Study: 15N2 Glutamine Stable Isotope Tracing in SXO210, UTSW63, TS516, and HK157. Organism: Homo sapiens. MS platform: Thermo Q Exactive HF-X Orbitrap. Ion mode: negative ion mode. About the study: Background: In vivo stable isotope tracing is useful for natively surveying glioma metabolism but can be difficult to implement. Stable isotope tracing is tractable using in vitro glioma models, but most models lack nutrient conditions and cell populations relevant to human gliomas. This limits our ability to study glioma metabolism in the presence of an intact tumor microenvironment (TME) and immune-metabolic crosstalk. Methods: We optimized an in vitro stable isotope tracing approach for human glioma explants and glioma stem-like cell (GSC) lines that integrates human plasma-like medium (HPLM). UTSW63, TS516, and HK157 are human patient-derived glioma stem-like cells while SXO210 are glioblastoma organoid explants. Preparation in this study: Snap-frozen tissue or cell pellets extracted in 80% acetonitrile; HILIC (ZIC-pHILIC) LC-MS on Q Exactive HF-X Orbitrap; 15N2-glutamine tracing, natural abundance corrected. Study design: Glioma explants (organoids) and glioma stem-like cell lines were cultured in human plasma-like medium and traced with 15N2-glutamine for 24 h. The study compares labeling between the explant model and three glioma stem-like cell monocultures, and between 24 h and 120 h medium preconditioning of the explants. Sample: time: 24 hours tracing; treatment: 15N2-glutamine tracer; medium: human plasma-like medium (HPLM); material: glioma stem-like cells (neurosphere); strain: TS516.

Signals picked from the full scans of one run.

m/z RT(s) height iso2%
119.035 683 3.2e6 -
172.958 686 2.4e6 -
101.061 686 1.9e6 -
141.017 687 3.2e6 -
194.906 688 3.9e6 -
168.989 689 6.8e6 -
116.928 692 4.1e6 -
172.958 695 2.4e6 -
194.906 701 5.6e6 -
116.928 701 4.7e6 -
272.883 701 1.2e6 -
179.014 702 9.3e5 -
116.928 705 5.0e6 -
229.048 705 1.3e6 -
73.029 706 1.5e6 -
73.029 709 1.4e6 -
172.958 714 2.2e6 -
73.029 714 1.5e6 -
116.928 715 5.3e6 -
194.906 716 6.4e6 -
168.989 717 6.7e6 -
101.061 717 1.8e6 -
168.989 724 6.2e6 -
194.906 728 1.2e7 -
272.883 728 2.2e6 -
137.003 728 7.4e5 -
195.905 729 1.9e6 -
116.928 731 1.3e7 -
168.989 733 6.6e6 -
73.029 733 1.6e6 -
117.928 733 1.5e6 -
119.035 734 2.2e6 -
194.906 735 1.1e7 -
137.003 738 7.7e5 -
179.014 744 1.5e6 -
73.029 744 1.5e6 -
137.003 747 7.7e5 -
119.035 750 3.3e6 -
165.019 754 8.7e5 -
172.958 756 2.1e6 -
